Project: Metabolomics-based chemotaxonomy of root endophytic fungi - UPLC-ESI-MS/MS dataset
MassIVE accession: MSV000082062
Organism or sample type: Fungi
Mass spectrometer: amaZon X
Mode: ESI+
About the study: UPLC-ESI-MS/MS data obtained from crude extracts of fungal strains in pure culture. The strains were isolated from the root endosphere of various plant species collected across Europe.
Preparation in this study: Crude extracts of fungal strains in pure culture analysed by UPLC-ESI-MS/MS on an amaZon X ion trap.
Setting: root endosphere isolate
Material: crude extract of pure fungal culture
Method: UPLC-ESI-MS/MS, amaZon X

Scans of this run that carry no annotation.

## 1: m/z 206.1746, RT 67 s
195.991 41
190.022 37
188.065 24
186.914 100
186.053 13
182.991 32
169.035 15
163.082 24
160.860 17
151.085 20
147.154 16
146.897 19
135.022 17
110.053 21

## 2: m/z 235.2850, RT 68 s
220.039 57
217.080 57
216.038 22
207.058 100
192.992 25
191.065 73
189.915 54
188.978 41
164.993 44
163.122 15
149.085 39
141.053 15
131.069 31
125.022 16

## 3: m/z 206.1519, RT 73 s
189.147 16
187.929 14
186.890 100
185.017 3
177.107 17
160.147 17
159.110 5
148.955 27
133.085 34
118.084 18
115.142 12

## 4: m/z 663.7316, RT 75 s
647.238 4
646.802 3
644.842 3
609.325 5
608.859 3
608.275 44
607.306 100
553.308 6
553.088 3
552.282 20
551.497 7
551.254 62
496.172 4
495.213 8

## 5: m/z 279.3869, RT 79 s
263.147 13
261.044 10
252.154 9
245.161 9
243.106 12
219.994 11
219.006 54
205.038 6
181.968 8
180.046 100
161.141 7
153.039 19
149.041 7
147.986 10

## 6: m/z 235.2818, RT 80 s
220.016 44
217.259 20
217.007 46
207.991 17
206.979 100
199.112 13
193.088 34
191.079 74
189.968 25
175.954 17
165.072 21
163.107 26
160.113 18
137.022 14

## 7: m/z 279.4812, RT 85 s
263.227 11
262.141 9
261.042 12
245.202 17
218.988 27
205.093 8
202.084 7
201.146 9
188.118 9
182.073 13
180.045 100
177.965 7
153.090 11
149.000 9

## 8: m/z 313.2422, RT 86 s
295.990 84
294.085 85
268.916 31
258.171 48
257.222 100
253.888 29
239.071 55
203.084 33
153.130 28
151.167 28
123.112 93
119.103 28
118.019 33
104.116 42

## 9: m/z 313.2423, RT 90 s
296.058 50
295.010 89
258.257 44
257.146 73
254.073 50
252.975 34
250.915 48
239.265 64
238.926 40
137.128 56
123.143 90
111.037 71
109.145 100
107.109 72

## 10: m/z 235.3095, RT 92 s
220.027 43
218.991 27
218.100 23
217.058 100
215.902 21
207.030 77
203.919 29
193.871 23
192.999 34
191.181 60
189.982 84
176.018 21
175.074 21
147.032 23

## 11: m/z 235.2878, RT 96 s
220.023 21
217.104 77
208.053 13
207.042 100
193.987 41
192.917 18
192.136 25
191.058 62
189.906 17
172.960 18
165.024 19
147.115 15
135.069 16
121.103 14

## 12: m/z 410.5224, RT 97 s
394.138 5
392.199 6
390.023 4
386.737 5
383.208 5
337.987 4
312.079 5
289.003 37
284.136 18
283.156 100
190.967 6
190.029 72
162.087 25
134.118 7

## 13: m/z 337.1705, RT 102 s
320.099 7
318.074 7
292.024 7
267.040 100
249.032 35
232.041 7
231.057 32
221.071 19
206.088 21
205.062 92
190.057 9
189.051 90
143.045 26
115.034 7

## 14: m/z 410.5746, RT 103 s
392.927 6
391.048 8
383.243 5
349.015 6
336.072 5
289.264 4
289.031 25
285.115 10
284.146 28
283.141 100
191.089 8
190.057 59
162.087 28
134.072 9

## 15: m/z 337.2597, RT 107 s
320.077 8
319.019 9
303.329 7
268.093 9
267.025 88
250.069 13
249.047 45
232.068 7
231.046 32
221.086 15
206.116 22
205.070 100
189.003 96
143.050 26

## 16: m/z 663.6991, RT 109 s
609.221 6
608.321 34
607.273 100
602.034 4
600.867 3
588.049 3
553.319 3
552.286 22
551.260 58
550.308 3
496.219 3
495.221 16
434.522 3
334.007 3

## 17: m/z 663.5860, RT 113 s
654.787 4
650.178 4
646.161 4
645.685 4
618.846 4
609.352 6
608.277 49
607.291 100
552.252 26
551.257 68
550.219 4
496.183 9
495.233 18
401.022 4

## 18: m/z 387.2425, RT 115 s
371.020 33
370.163 43
369.145 100
368.232 72
363.959 29
344.074 44
342.969 91
337.116 31
325.965 29
325.008 83
315.103 35
296.053 35
286.866 29
253.958 53

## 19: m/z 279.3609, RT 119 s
263.060 11
259.895 7
231.171 6
220.075 5
219.011 16
205.052 7
202.103 6
201.033 13
188.079 9
180.000 100
156.959 7
152.996 7
149.090 13
137.059 7

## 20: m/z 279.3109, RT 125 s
263.168 5
261.145 13
247.981 6
236.200 5
220.017 9
218.951 15
217.105 8
201.065 4
187.175 4
182.048 14
180.041 100
177.995 5
133.121 4
120.937 4

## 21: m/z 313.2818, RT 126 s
297.971 40
295.790 26
295.128 79
289.959 25
284.030 31
278.733 29
257.185 100
254.008 46
253.063 27
197.010 28
191.115 26
173.070 26
161.150 37
137.147 44

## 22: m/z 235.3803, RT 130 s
220.128 45
219.020 18
218.137 48
217.111 68
207.084 69
192.104 35
191.102 70
189.994 100
189.007 52
176.141 17
175.074 15
174.928 24
173.018 18
161.879 20

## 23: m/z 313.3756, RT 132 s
309.718 17
301.866 25
299.013 19
297.959 54
296.946 21
295.133 28
293.022 27
258.138 27
257.218 100
251.055 37
239.210 20
137.108 44
122.964 30
109.112 76

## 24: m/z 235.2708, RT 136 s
219.965 32
217.041 24
215.824 19
207.024 100
204.957 31
203.942 17
193.072 65
191.062 74
190.182 38
189.883 34
188.987 22
187.975 27
179.099 15
137.088 14

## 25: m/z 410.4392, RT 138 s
399.794 5
392.136 8
391.139 7
387.742 6
363.932 5
312.112 9
289.122 32
287.215 5
284.131 18
283.125 100
191.077 6
190.012 46
163.136 5
162.059 27

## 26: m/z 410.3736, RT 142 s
391.326 5
369.128 5
365.017 5
336.152 11
335.091 6
289.175 8
288.954 22
288.073 9
284.149 18
283.145 100
191.050 9
190.047 54
162.088 21
134.112 8

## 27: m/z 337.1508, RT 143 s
319.146 8
317.211 4
293.124 4
268.001 25
267.071 81
250.003 13
249.025 33
231.038 18
221.068 18
206.086 11
205.044 100
190.020 18
189.018 79
143.053 31

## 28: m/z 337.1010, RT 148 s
319.112 8
317.709 6
303.289 4
268.049 14
267.043 78
249.030 27
231.080 26
221.108 14
206.081 11
205.076 100
190.041 11
188.998 64
143.029 29
115.079 6

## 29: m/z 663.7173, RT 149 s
653.352 4
646.617 4
627.714 3
609.270 8
608.325 39
607.675 3
607.282 100
600.011 5
553.216 5
552.274 12
551.266 53
550.206 4
496.218 4
495.233 15

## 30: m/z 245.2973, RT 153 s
229.014 19
227.991 17
227.019 80
226.262 20
223.049 20
217.081 83
215.016 44
209.089 28
208.929 15
199.173 16
187.035 29
184.194 18
144.064 34
120.085 100

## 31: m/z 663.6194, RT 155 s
646.329 5
626.959 4
618.634 3
609.244 8
608.255 36
607.704 5
607.268 100
606.854 4
601.955 6
553.301 5
552.234 22
551.232 52
496.218 4
495.210 11

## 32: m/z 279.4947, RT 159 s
262.989 9
262.083 7
252.174 6
249.223 6
245.249 6
233.964 8
230.129 7
220.016 9
219.032 24
205.076 5
201.019 10
182.074 29
180.051 100
120.066 5

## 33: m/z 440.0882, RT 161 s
423.060 29
422.088 53
421.198 16
403.901 15
397.030 62
396.077 100
383.123 25
382.053 15
381.872 19
377.188 24
376.931 22
343.936 26
343.336 17
341.968 35

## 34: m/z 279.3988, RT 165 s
266.897 5
263.068 6
262.105 11
261.188 5
260.945 6
257.958 4
220.038 9
219.080 29
201.031 5
182.020 13
180.068 100
168.022 7
164.959 6
153.041 10

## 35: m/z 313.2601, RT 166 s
296.275 7
296.079 8
295.072 8
257.256 9
239.156 7
217.973 8
188.082 100
178.010 15
177.051 85
176.032 9
145.054 38
137.103 8
117.061 7
110.115 8

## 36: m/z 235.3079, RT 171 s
218.073 33
217.078 62
206.995 28
199.230 17
191.042 54
189.911 100
188.996 35
177.068 15
165.124 42
157.961 15
138.084 21
136.044 19
130.959 16
120.983 22

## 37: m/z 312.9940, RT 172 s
295.024 6
257.270 5
253.046 4
188.981 7
188.014 77
178.019 12
177.001 100
176.064 4
175.061 5
167.118 5
146.080 6
145.026 59
123.129 5
117.134 7

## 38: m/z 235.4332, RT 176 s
226.053 22
221.030 22
220.064 52
217.034 100
215.981 20
212.022 19
207.045 86
204.803 22
200.145 26
191.080 70
189.930 93
188.999 28
175.083 46
157.904 17

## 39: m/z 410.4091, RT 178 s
394.091 7
391.018 10
375.266 6
365.947 13
336.121 7
312.142 6
289.056 49
288.790 10
284.112 25
283.122 100
205.120 6
191.045 11
190.059 97
162.072 40

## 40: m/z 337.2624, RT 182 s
303.327 7
289.979 10
268.039 8
267.029 83
250.149 8
249.007 34
231.057 35
221.050 17
206.123 16
205.073 100
203.045 11
189.983 9
189.014 83
143.032 33

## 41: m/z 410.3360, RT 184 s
394.080 5
393.110 5
392.023 7
366.079 7
365.088 9
290.152 5
289.193 13
288.979 17
284.159 16
283.140 100
191.055 9
190.043 64
162.075 28
134.100 7

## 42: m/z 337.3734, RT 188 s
319.261 5
318.180 6
317.088 7
303.298 10
268.057 18
267.042 100
249.029 37
231.073 27
220.953 11
206.063 18
205.062 97
190.051 9
188.998 73
143.025 22

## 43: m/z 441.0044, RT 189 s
424.039 33
423.842 23
423.027 26
422.081 31
408.110 26
406.742 19
397.059 63
396.092 100
382.976 21
380.994 18
378.103 21
371.065 21
342.907 17
341.964 16

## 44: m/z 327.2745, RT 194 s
309.049 5
285.137 4
284.114 5
283.342 4
283.071 22
281.972 19
281.167 3
239.222 5
239.067 13
221.040 12
178.076 3
177.069 33
134.100 10
133.103 100

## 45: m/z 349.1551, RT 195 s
347.011 19
332.025 44
331.137 100
330.176 36
329.129 65
322.142 28
320.136 26
312.105 33
309.086 25
291.906 19
285.014 22
265.082 29
237.054 21
155.053 25

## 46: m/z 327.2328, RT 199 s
312.930 11
309.743 12
309.032 35
308.133 20
295.147 14
291.052 15
284.908 12
283.190 18
281.946 68
233.085 12
221.125 15
177.077 29
169.055 21
133.123 100

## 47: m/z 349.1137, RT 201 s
333.088 35
332.111 43
330.990 42
330.174 100
329.184 92
325.008 27
322.048 100
320.069 22
318.064 22
304.062 52
290.929 33
259.036 23
236.020 33
231.053 22

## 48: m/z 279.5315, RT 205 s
263.133 33
262.124 14
260.989 13
260.079 16
252.091 11
250.965 10
248.123 10
236.116 14
220.018 14
219.007 46
205.982 11
201.004 15
180.042 100
153.058 18

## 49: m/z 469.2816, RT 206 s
453.081 29
452.133 87
451.160 100
434.155 14
433.042 12
340.133 10
335.189 8
334.001 11
323.098 33
283.042 17
266.038 10
232.069 24
215.072 12
214.062 22

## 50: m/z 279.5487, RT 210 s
261.163 16
260.160 16
248.741 8
235.106 13
234.014 8
222.082 8
219.057 19
218.852 13
207.016 11
205.129 11
201.050 26
199.053 8
191.004 8
180.084 100

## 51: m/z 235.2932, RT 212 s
220.057 28
217.090 63
215.986 27
208.001 33
206.967 50
202.115 15
192.982 60
191.131 34
189.956 100
189.026 48
175.011 20
165.077 24
164.209 17
130.959 19

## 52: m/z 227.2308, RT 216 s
209.030 13
207.938 3
187.053 2
183.059 100
182.084 4
171.008 4
167.080 2
165.015 12
159.834 2
155.021 1
133.021 1

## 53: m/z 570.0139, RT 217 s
551.941 69
550.954 23
533.719 17
507.980 52
507.023 31
490.586 29
465.067 18
463.918 26
463.016 100
462.034 18
447.002 18
445.073 29
419.049 47
418.090 35

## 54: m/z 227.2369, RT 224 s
209.162 14
208.057 3
207.020 7
196.991 5
191.131 8
183.994 6
183.062 100
181.055 3
168.178 4
167.042 28
165.037 7
151.019 7
141.115 4
109.131 6

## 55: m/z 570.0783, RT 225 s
559.412 33
553.884 31
553.223 48
553.022 72
552.035 58
551.703 32
551.032 75
525.960 35
525.740 36
523.736 34
508.007 48
507.009 66
419.083 44
418.063 100

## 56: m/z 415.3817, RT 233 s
399.211 7
398.150 12
397.055 27
395.992 12
371.197 33
327.161 57
309.108 18
283.055 21
264.998 13
222.129 7
221.059 28
178.108 12
177.072 69
133.094 100

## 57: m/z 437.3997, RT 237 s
421.049 95
420.078 39
419.190 52
419.030 97
418.136 100
401.173 44
396.053 41
394.881 56
393.054 51
392.017 44
373.000 50
255.922 83
254.926 37
253.941 64

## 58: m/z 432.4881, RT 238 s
417.267 5
416.180 24
415.198 100
414.709 2
414.092 3
413.286 2
404.096 7
403.132 30
388.026 4
371.097 3
327.208 3
311.164 2
300.005 3
236.018 6

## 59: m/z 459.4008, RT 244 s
449.522 12
442.118 11
441.203 17
415.190 47
371.174 52
353.121 39
327.092 16
309.081 46
283.170 19
265.069 20
221.074 55
177.079 92
175.150 11
133.111 100

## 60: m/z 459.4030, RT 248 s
449.365 50
443.158 50
442.138 99
441.014 70
440.235 66
415.081 100
371.196 50
353.122 42
338.096 43
327.189 41
251.164 52
221.109 44
177.046 67
133.090 89

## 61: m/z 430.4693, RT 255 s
415.146 77
413.030 33
412.320 29
412.081 61
411.205 26
402.178 30
395.276 27
386.031 29
369.087 46
310.201 31
299.981 100
298.002 35
235.951 63
234.056 30

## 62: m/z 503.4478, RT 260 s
487.187 17
487.031 30
486.127 60
485.246 17
485.120 100
483.984 39
467.257 18
460.300 19
459.184 24
457.032 19
455.179 34
444.049 32
405.945 18
305.111 28

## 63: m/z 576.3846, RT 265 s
561.225 31
559.119 11
558.144 10
557.442 10
557.118 10
531.955 9
462.296 27
461.208 100
443.125 10
327.208 18
326.170 91
251.110 50
211.128 50
183.131 18

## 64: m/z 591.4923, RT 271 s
574.130 42
573.671 22
572.849 38
555.034 27
547.218 100
526.992 26
503.285 26
416.116 21
359.084 24
357.140 21
352.908 23
309.259 27
254.954 70
177.042 21

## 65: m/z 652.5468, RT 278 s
645.810 4
637.252 9
636.218 27
635.213 100
634.011 7
632.910 3
617.096 3
616.806 4
591.292 3
591.012 3
548.260 3
441.103 11
440.115 3
397.206 3

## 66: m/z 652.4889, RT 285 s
636.179 36
635.238 100
634.485 14
634.026 16
633.085 20
618.084 11
617.192 15
616.771 12
589.147 16
588.029 16
581.153 14
562.223 11
441.118 20
440.231 11

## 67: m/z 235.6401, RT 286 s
219.139 100
217.199 33
206.959 18
205.091 10
199.087 8
191.051 13
177.101 38
175.968 8
171.148 12
163.086 34
158.063 7
149.079 7
133.057 7
105.128 7

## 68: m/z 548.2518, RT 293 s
531.145 42
530.163 100
529.373 4
529.143 12
528.203 6
513.194 5
512.181 14
418.226 9
328.056 7
310.078 26
292.081 29
276.093 7
274.083 8
197.970 9

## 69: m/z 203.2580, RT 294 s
186.089 10
175.088 49
162.101 5
161.178 68
159.107 11
147.096 100
144.900 8
144.074 77
133.128 42
123.131 13
121.122 9
119.108 47
107.103 11
105.132 13

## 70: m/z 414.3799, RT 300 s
406.148 1
397.000 2
385.057 1
383.974 3
383.048 1
372.088 3
371.022 12
369.161 1
325.898 1
252.887 2
251.943 13
250.964 100
235.993 1
235.052 2

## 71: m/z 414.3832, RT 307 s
398.314 2
396.034 4
395.012 3
385.049 3
384.017 7
371.965 3
371.048 15
369.144 2
350.024 2
252.947 2
251.913 13
250.971 100
236.023 7
234.958 2

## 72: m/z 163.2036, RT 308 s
145.067 8
143.949 1
136.115 12
135.067 100
120.140 3
119.105 12
107.115 43
105.121 4

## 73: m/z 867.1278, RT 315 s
850.455 99
848.083 5
821.163 5
723.389 27
722.369 100
721.391 55
720.381 40
703.867 5
415.291 6
414.251 22
413.319 11
412.233 19
395.310 5
394.291 5

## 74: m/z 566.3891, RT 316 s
549.133 24
548.905 21
548.403 15
548.104 100
547.707 11
547.079 23
531.228 28
530.250 66
529.823 12
529.279 24
512.808 9
512.167 20
495.231 9
291.965 15

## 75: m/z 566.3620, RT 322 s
550.073 30
549.131 80
548.127 98
547.182 100
531.120 34
530.784 22
530.259 57
512.827 29
512.231 19
504.059 50
503.033 30
502.120 39
472.880 21
469.244 23

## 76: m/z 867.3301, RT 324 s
850.425 66
848.711 3
848.331 2
723.385 56
722.370 100
721.349 3
720.405 6
704.412 5
576.309 3
415.285 5
414.327 25
396.323 9
394.327 3
378.296 55

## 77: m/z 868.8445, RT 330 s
866.481 26
852.476 12
851.447 45
850.451 100
725.387 3
724.402 64
723.419 20
722.404 20
416.353 17
415.335 4
414.281 7
412.295 4
380.310 3
378.251 5

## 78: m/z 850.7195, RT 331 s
848.501 12
832.934 9
830.267 11
805.091 7
802.971 11
796.989 7
718.678 7
706.378 100
705.357 66
704.383 53
398.379 12
397.234 8
396.275 16
380.258 7

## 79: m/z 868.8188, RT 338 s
866.866 10
724.406 24
723.370 78
722.426 90
708.402 30
707.551 12
707.384 87
706.409 100
399.314 37
398.290 68

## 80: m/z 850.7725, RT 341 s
707.368 25
706.682 3
706.366 100
560.423 1
560.276 3
399.328 3
398.329 30
380.301 2
366.274 1

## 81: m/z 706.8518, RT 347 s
562.404 8
562.203 8
561.330 50
560.315 100
529.335 4
401.335 4
400.365 12
399.384 8
399.180 12
398.297 36
380.212 4

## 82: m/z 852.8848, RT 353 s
850.484 21
708.440 38
707.373 100
706.392 85
400.348 6
399.365 15
398.362 35

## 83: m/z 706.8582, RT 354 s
704.441 4
661.983 3
563.346 5
562.254 18
561.357 79
560.342 100
399.321 21
398.350 49
381.276 3
380.278 5
366.388 3

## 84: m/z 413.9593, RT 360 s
412.290 30
398.326 6
397.421 12
397.142 56
396.293 100
394.241 8
394.000 5
383.198 8
281.043 8
252.255 6
195.093 6
159.067 12
157.105 6
143.143 6

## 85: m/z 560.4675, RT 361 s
544.191 57
543.278 20
543.016 28
542.155 64
541.173 46
524.245 44
523.200 42
474.047 17
460.039 27
399.315 51
398.310 100
380.305 20
375.199 26
215.106 22

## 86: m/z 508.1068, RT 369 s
491.326 4
490.248 9
473.304 6
472.423 6
454.335 8
436.424 6
418.333 5
347.319 18
346.315 100
329.310 3
328.285 22
311.265 8
310.277 26
292.248 6

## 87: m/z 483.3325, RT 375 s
466.062 22
465.043 71
437.099 11
423.075 13
422.102 24
421.094 100
407.082 17
406.080 45
405.060 26
404.146 16
403.096 35
390.061 15
389.076 74
361.109 10

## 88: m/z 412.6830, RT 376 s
398.265 28
397.208 37
396.258 100
395.162 53
394.276 96
393.318 50
393.041 43
382.979 21
349.208 25
343.202 24
284.226 25
190.041 22
162.076 24
145.129 22

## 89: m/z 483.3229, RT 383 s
466.094 28
465.038 95
437.110 16
424.177 18
422.079 25
421.059 100
407.061 14
406.096 44
405.061 31
404.108 15
403.092 41
397.134 19
390.060 19
389.067 72

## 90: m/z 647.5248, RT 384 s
631.253 7
630.246 30
629.247 98
620.272 6
619.310 12
611.274 13
605.164 6
604.227 32
603.246 100
601.279 12
585.253 24
575.268 7
558.257 8
557.289 25

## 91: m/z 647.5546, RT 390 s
631.241 12
630.218 26
629.227 89
620.315 10
619.320 19
611.240 12
605.176 9
604.239 36
603.231 100
602.236 8
601.264 16
585.238 22
575.296 8
557.290 30
